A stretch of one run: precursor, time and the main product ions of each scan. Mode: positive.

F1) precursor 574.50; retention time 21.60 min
strong (>30%): 550.6273 551.3693 552.3846 553.3798 555.3494 557.3637 558.3699 559.3889 560.3950 561.4095

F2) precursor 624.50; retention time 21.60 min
strong (>30%): 355.0707 601.3831 603.4087 605.4371 610.1824 612.1715 615.3496 617.3855 619.4054 621.4144

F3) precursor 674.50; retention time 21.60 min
strong (>30%): 184.0729 527.3030 545.3121 601.3726 651.4596 657.4290 661.4008 663.4367 664.4452 665.4366

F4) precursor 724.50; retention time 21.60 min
strong (>30%): 184.0742 701.5596 702.5621 703.5746
medium (5-30%): 185.0779 680.4430 701.3976 704.5775 713.4775 717.5120

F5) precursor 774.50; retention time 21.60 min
strong (>30%): 184.0725 751.5688 753.5264 756.5349 757.5393 767.5493 768.5370 769.5164 772.5776
medium (5-30%): 752.5635

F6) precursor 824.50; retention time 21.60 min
strong (>30%): 184.0725 802.5325 804.5485 806.5587 811.5168 814.5513 815.5553 817.5673 818.5053 819.5254

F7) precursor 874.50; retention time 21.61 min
strong (>30%): 575.5018 599.5063 603.5402 604.5452 857.5249 859.5437 861.5274 863.5491 869.5466 874.4913

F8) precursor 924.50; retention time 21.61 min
strong (>30%): 627.5385 628.5405 901.5206 902.5236 903.5244 907.5225 909.5500 910.5655 919.4791 924.5052

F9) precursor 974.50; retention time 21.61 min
strong (>30%): 489.3501 505.3336 517.2628 527.3077 529.3303 531.3527 543.2957 954.6441 963.4600 972.6240

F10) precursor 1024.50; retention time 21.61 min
strong (>30%): 535.3922 551.3695 557.3641 559.3914 569.3076 597.3444 1003.6708 1009.6659 1010.6881 1017.6963

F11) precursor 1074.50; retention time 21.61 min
strong (>30%): 561.4023 635.3063 1051.5444 1052.6407 1053.6749 1055.6206 1060.6926 1063.6587 1065.6464 1067.6637

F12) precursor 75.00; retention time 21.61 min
strong (>30%): 59.0482
medium (5-30%): 53.0003 53.0370 60.0482 61.0271 69.0440 70.0631 73.0622
weak (<5%): 55.0535 68.0531

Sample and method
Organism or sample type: Homo sapiens
Acquired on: TripleTOF 5600+
Study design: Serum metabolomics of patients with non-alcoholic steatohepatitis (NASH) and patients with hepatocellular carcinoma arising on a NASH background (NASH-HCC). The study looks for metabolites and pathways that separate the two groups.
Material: serum
Clinical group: NASH with hepatocellular carcinoma
Method: SWATH positive mode
Title: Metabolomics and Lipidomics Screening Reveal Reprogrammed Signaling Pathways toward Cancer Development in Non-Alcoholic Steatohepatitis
